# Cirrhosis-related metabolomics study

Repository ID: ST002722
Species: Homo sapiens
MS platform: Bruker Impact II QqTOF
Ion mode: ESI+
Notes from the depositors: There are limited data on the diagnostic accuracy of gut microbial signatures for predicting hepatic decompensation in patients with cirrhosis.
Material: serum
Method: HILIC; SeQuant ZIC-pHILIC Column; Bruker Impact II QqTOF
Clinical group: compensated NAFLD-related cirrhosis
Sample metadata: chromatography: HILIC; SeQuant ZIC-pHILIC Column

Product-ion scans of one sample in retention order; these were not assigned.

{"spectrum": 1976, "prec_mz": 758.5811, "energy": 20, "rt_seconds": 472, "mz": [184.0777, 758.5829], "h": [100, 99]}

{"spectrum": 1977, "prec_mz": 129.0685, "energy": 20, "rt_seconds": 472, "mz": [84.0476, 85.0514], "h": [100, 4]}

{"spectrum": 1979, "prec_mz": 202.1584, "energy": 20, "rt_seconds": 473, "mz": [84.0470, 144.1062, 145.1102], "h": [5, 100, 8]}

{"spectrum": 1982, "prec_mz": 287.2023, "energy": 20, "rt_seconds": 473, "mz": [144.1063, 145.1097, 287.2035], "h": [100, 6, 4]}

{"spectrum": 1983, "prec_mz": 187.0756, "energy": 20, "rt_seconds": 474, "mz": [76.0421, 84.0474, 130.0538], "h": [17, 100, 43]}

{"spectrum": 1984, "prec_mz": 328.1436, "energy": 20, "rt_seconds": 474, "mz": [85.0312, 120.0845, 162.0957, 166.0914, 208.1010, 292.1241, 310.1358, 328.1468], "h": [21, 63, 52, 100, 45, 22, 39, 34]}

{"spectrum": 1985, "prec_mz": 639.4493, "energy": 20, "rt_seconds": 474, "mz": [496.3510, 639.4420], "h": [100, 59]}

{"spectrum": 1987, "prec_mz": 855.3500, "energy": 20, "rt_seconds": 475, "mz": [204.0894, 402.1934, 403.1918, 564.2463, 855.3495], "h": [34, 100, 27, 28, 41]}

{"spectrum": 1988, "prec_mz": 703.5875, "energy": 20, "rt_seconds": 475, "mz": [184.0782, 701.5684, 703.5876], "h": [100, 15, 39]}

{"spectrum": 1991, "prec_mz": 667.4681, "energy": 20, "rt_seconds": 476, "mz": [524.3829, 525.3862], "h": [98, 100]}

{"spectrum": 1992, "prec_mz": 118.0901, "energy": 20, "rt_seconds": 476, "mz": [118.0906], "h": [100]}

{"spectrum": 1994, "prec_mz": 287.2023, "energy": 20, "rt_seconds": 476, "mz": [144.1064, 145.1098, 287.2022], "h": [100, 7, 3]}

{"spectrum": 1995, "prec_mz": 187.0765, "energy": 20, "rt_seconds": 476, "mz": [76.0426, 84.0474, 85.0515, 99.0587, 130.0548], "h": [7, 100, 5, 6, 7]}

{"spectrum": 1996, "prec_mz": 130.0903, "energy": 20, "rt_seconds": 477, "mz": [73.0677, 84.0473, 84.0839, 85.0862, 130.0903], "h": [6, 58, 100, 7, 13]}

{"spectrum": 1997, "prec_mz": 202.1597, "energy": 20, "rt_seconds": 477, "mz": [76.0424, 84.0476, 144.1066, 145.1086, 187.0761], "h": [3, 14, 100, 7, 5]}

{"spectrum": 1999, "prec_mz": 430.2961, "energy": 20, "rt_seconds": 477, "mz": [71.0886, 95.0889, 98.9878, 144.1062, 155.0152, 173.0254, 239.2419, 287.2023, 288.2054, 313.2800, 314.2833, 393.2473, 394.2509], "h": [5, 7, 15, 54, 41, 6, 11, 31, 6, 100, 26, 70, 20]}

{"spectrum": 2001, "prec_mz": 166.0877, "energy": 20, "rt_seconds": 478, "mz": [120.0844, 166.0880], "h": [100, 61]}

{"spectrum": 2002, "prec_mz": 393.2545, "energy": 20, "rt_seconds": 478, "mz": [155.0147], "h": [100]}

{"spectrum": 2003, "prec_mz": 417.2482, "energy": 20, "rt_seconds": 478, "mz": [168.0620, 170.0588, 186.0732, 362.1091, 364.1071], "h": [100, 39, 28, 39, 26]}

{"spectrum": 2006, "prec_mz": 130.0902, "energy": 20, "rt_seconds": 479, "mz": [73.0675, 82.0679, 84.0473, 84.0838, 85.0873, 130.0907], "h": [2, 4, 12, 100, 8, 19]}

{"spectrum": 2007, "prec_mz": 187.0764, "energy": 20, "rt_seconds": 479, "mz": [76.0425, 84.0475, 85.0502, 99.0580, 130.0534, 169.0651, 187.0783], "h": [12, 100, 6, 6, 2, 2, 3]}

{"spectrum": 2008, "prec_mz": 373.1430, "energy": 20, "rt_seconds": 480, "mz": [76.0428, 84.0471, 182.0858, 187.0762, 188.0799], "h": [12, 32, 39, 100, 7]}

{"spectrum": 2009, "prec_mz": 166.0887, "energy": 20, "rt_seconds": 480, "mz": [103.0577, 120.0847, 166.0883], "h": [59, 100, 48]}

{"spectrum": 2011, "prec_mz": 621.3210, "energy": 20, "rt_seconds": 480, "mz": [187.0762, 263.2451, 337.2794, 417.2432, 419.2642], "h": [72, 57, 100, 70, 80]}

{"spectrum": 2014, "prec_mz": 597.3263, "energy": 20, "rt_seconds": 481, "mz": [155.0154, 187.0766, 313.2810, 393.2455, 597.3182], "h": [51, 79, 68, 100, 33]}

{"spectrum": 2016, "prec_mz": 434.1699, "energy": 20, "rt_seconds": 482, "mz": [155.0153, 168.0626, 337.2801, 339.2933], "h": [70, 100, 93, 65]}

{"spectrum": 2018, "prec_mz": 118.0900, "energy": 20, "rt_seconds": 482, "mz": [118.0903], "h": [100]}

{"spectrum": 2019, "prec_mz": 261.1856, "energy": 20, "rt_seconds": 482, "mz": [118.0898, 119.0928, 130.0903, 144.1062, 145.1099], "h": [28, 3, 11, 100, 8]}

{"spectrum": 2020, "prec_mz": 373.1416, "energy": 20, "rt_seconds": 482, "mz": [76.0423, 84.0472, 182.0861, 187.0764, 188.0806], "h": [18, 38, 12, 100, 11]}

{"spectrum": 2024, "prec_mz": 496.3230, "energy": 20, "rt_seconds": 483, "mz": [86.0995, 104.1105, 105.1140, 125.0043, 184.0782, 185.0824, 258.1156, 313.2802, 478.3366, 479.3402], "h": [4, 89, 5, 1, 100, 6, 2, 2, 8, 2]}

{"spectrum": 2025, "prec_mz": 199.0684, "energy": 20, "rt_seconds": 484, "mz": [144.1063], "h": [100]}

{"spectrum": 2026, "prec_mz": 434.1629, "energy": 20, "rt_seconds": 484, "mz": [155.0145, 168.0615, 170.0593, 186.0732, 337.2785, 339.2967, 434.1651], "h": [19, 45, 14, 14, 17, 25, 100]}

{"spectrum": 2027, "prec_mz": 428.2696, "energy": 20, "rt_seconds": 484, "mz": [71.0888, 95.0882, 98.9875, 109.1044, 155.0151, 173.0245, 239.2417, 287.2009, 311.2635, 313.2794, 314.2831, 391.2326, 393.2460, 394.2525], "h": [12, 11, 9, 6, 49, 10, 11, 8, 7, 96, 17, 6, 100, 19]}

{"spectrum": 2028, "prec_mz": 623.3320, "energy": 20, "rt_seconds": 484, "mz": [155.0151, 187.0777, 337.2779, 339.2943, 417.2447, 419.2646], "h": [52, 100, 67, 75, 55, 84]}

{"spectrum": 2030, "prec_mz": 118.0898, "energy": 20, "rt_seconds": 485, "mz": [118.0901], "h": [100]}

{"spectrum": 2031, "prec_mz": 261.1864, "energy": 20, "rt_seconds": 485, "mz": [118.0902, 119.0930, 130.0908, 144.1064, 145.1098, 261.1865], "h": [31, 2, 1, 100, 7, 2]}

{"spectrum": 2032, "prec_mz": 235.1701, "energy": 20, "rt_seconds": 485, "mz": [118.0902, 119.0935], "h": [100, 5]}

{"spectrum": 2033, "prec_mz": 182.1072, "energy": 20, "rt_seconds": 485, "mz": [69.0367], "h": [100]}

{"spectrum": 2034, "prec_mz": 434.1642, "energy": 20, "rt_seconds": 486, "mz": [113.0259, 155.0160, 168.0613, 170.0604, 186.0733, 337.2828, 339.2955, 417.2483, 434.1660], "h": [9, 10, 50, 12, 16, 10, 10, 10, 100]}

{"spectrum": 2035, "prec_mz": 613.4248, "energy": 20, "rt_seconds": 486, "mz": [496.3470, 497.3530, 613.4272], "h": [100, 27, 35]}

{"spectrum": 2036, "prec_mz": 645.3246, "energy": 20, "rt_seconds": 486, "mz": [459.2629], "h": [100]}

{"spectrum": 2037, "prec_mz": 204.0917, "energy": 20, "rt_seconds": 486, "mz": [76.0425, 84.0476, 85.0502, 96.0476, 144.1064, 145.1099, 187.0761], "h": [19, 100, 6, 5, 40, 6, 30]}

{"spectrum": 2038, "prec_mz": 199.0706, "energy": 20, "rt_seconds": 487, "mz": [144.1063], "h": [100]}

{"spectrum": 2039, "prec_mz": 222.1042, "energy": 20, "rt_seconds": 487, "mz": [126.0586, 138.0592, 144.0688], "h": [35, 100, 46]}

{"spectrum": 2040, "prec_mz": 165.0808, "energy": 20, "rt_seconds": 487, "mz": [120.0850], "h": [100]}

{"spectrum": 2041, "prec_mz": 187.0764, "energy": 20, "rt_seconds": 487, "mz": [76.0424, 84.0475, 85.0506, 99.0593, 127.0543, 169.0656, 187.0761], "h": [12, 100, 8, 10, 2, 4, 3]}

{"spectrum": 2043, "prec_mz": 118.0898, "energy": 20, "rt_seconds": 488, "mz": [118.0900], "h": [100]}

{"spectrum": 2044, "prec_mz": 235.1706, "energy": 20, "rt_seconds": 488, "mz": [118.0900, 119.0934], "h": [100, 5]}

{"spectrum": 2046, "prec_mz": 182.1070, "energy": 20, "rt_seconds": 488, "mz": [69.0367, 129.0585], "h": [100, 26]}

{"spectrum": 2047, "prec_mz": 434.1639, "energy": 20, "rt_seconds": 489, "mz": [113.0273, 155.0144, 168.0617, 170.0589, 186.0721, 339.2949, 434.1656], "h": [9, 9, 48, 15, 12, 9, 100]}

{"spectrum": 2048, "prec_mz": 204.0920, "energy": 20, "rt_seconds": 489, "mz": [76.0421, 84.0476, 144.1058, 187.0768], "h": [17, 100, 30, 26]}

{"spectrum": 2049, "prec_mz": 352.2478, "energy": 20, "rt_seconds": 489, "mz": [76.0414, 84.0471, 118.0899, 119.0931, 187.0756, 235.1706, 236.1729], "h": [7, 10, 100, 5, 35, 41, 5]}

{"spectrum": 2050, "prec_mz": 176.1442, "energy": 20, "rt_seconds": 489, "mz": [118.0901, 119.0939], "h": [100, 6]}

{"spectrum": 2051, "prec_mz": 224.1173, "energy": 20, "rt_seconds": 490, "mz": [69.0360, 126.0588, 138.0592, 144.0683], "h": [51, 50, 100, 53]}

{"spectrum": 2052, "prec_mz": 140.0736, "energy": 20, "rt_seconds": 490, "mz": [140.0724], "h": [100]}

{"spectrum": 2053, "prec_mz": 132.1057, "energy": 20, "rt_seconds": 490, "mz": [73.0676, 84.0841, 85.0867, 130.0905], "h": [20, 100, 14, 18]}

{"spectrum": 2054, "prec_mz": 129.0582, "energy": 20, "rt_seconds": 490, "mz": [84.0838, 85.0877], "h": [100, 7]}

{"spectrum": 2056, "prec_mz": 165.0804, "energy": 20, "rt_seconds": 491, "mz": [120.0850], "h": [100]}

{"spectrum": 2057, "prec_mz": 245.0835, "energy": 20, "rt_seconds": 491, "mz": [84.0481, 118.0903, 125.0387, 155.0490, 179.0493, 187.0765, 191.0493, 209.0606], "h": [58, 75, 100, 89, 36, 40, 59, 40]}

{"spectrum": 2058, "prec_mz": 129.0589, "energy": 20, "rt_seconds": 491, "mz": [69.0358, 84.0837, 85.0866], "h": [9, 100, 10]}

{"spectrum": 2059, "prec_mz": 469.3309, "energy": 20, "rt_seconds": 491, "mz": [118.0897, 235.1715], "h": [84, 100]}

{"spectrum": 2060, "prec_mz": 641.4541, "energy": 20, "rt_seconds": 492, "mz": [524.3801, 641.4528], "h": [100, 62]}

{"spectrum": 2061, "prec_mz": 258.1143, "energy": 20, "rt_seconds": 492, "mz": [84.0468, 118.0901, 130.0547, 140.0720, 144.1061], "h": [5, 36, 2, 4, 100]}

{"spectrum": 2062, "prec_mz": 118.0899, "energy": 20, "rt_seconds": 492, "mz": [118.0901], "h": [100]}

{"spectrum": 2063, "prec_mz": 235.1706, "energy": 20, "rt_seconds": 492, "mz": [118.0901, 119.0935], "h": [100, 5]}

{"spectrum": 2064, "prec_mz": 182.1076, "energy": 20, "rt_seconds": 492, "mz": [69.0363, 129.0571], "h": [100, 20]}

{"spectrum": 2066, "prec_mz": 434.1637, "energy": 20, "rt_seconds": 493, "mz": [85.0317, 113.0279, 141.0203, 155.0148, 159.0341, 168.0617, 170.0582, 186.0725, 188.0682, 240.1203, 258.1305, 434.1646], "h": [8, 7, 5, 5, 10, 53, 17, 16, 7, 6, 5, 100]}

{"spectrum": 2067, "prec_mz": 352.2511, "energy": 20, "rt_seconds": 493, "mz": [84.0474, 118.0899, 119.0931, 187.0773, 235.1710], "h": [7, 100, 6, 18, 39]}

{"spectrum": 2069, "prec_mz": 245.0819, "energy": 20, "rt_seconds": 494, "mz": [82.0319, 84.0479, 118.0902, 120.0484, 125.0386, 139.0539, 148.0445, 151.0544, 155.0497, 163.0546, 167.0496, 179.0501, 191.0498, 209.0618], "h": [30, 25, 42, 17, 100, 11, 17, 15, 57, 21, 21, 21, 33, 57]}

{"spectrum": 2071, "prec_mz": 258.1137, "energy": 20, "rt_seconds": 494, "mz": [84.0473, 118.0904, 129.0712, 130.0541, 144.1062, 241.0875], "h": [27, 31, 5, 8, 100, 6]}

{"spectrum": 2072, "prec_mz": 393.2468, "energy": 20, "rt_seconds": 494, "mz": [155.0153], "h": [100]}

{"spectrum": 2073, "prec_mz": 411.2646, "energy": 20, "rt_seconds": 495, "mz": [155.0139, 313.2790, 393.2458], "h": [100, 99, 71]}

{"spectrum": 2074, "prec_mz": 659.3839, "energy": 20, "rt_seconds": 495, "mz": [412.2923, 430.3050, 448.3157, 642.3527], "h": [100, 73, 71, 94]}

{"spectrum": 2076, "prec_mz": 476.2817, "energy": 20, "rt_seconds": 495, "mz": [98.9882, 155.0137, 173.0252, 203.1845, 269.2332, 287.2430, 289.2585, 361.2805, 362.2838, 363.2954, 441.2492, 459.2632], "h": [57, 27, 61, 38, 46, 100, 23, 95, 28, 29, 49, 25]}

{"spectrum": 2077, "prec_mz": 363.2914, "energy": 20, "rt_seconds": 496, "mz": [118.0908], "h": [100]}

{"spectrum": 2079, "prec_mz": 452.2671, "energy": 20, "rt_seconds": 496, "mz": [95.0897, 98.9882, 155.0147, 173.0257, 263.2437, 265.2587, 337.2794, 338.2812, 339.2954, 340.3000, 417.2471, 418.2490, 419.2603, 420.2662], "h": [14, 20, 100, 21, 31, 17, 98, 17, 67, 14, 54, 15, 60, 15]}

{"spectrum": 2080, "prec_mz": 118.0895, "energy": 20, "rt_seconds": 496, "mz": [72.0836, 118.0900], "h": [1, 100]}

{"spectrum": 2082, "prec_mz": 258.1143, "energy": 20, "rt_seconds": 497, "mz": [84.0473, 85.0502, 118.0896, 129.0703, 130.0538, 144.1064, 147.0816, 241.0866], "h": [100, 7, 29, 9, 45, 73, 8, 18]}

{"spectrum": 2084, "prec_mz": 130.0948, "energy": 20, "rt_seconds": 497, "mz": [67.0573, 84.0837, 85.0872], "h": [3, 100, 10]}

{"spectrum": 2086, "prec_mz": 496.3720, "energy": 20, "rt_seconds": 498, "mz": [86.0996, 104.1106, 105.1139, 125.0039, 184.0782, 185.0814, 258.1166, 313.2809, 478.3389, 479.3411, 494.3341], "h": [5, 92, 5, 1, 100, 5, 2, 4, 8, 2, 1]}

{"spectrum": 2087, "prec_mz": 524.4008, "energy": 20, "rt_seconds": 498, "mz": [86.0995, 104.1105, 105.1133, 184.0780, 185.0816, 258.1149, 341.3118, 504.3510, 506.3692, 507.3716, 522.3630], "h": [4, 92, 6, 100, 6, 4, 2, 3, 8, 3, 50]}

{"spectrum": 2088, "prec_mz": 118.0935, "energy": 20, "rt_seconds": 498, "mz": [72.0833, 118.0900], "h": [1, 100]}

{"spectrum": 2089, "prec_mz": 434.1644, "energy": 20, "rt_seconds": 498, "mz": [85.0314, 113.0266, 131.0377, 155.0163, 159.0329, 168.0622, 169.0650, 170.0602, 186.0731, 188.0703, 240.1204, 258.1314, 337.2797, 434.1648], "h": [3, 7, 4, 4, 4, 47, 4, 11, 16, 5, 3, 4, 4, 100]}

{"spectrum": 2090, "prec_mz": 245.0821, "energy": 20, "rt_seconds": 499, "mz": [82.0316, 96.0479, 118.0902, 120.0488, 125.0386, 148.0439, 151.0547, 155.0495, 163.0549, 167.0500, 179.0500, 191.0497, 209.0602], "h": [13, 10, 100, 8, 59, 14, 8, 32, 11, 12, 11, 19, 34]}

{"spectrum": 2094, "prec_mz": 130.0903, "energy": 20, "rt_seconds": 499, "mz": [67.0567, 69.0604, 73.0682, 82.0672, 84.0839, 85.0876, 130.0908], "h": [4, 2, 1, 1, 100, 4, 10]}

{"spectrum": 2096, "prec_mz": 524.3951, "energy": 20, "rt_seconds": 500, "mz": [86.0999, 104.1106, 105.1133, 184.0780, 185.0809, 258.1162, 504.3506, 506.3678, 507.3754, 522.3631], "h": [5, 95, 8, 100, 5, 3, 2, 8, 2, 43]}

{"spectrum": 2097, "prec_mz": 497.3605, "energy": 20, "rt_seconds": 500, "mz": [86.0998, 104.1105, 105.1140, 125.0031, 184.0782, 185.0818, 186.0840, 258.1153, 313.2797, 478.3361, 479.3378], "h": [5, 86, 5, 2, 100, 6, 1, 3, 3, 10, 3]}

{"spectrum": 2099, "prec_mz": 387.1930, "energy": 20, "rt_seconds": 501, "mz": [130.0906], "h": [100]}

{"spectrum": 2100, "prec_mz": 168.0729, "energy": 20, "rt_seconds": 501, "mz": [120.0856], "h": [100]}

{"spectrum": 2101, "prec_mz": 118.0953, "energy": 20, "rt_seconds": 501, "mz": [72.0836], "h": [100]}

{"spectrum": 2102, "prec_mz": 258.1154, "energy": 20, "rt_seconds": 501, "mz": [84.0475, 85.0511, 129.0698, 130.0540, 130.0914, 147.0808, 241.0875], "h": [100, 5, 11, 42, 5, 5, 22]}
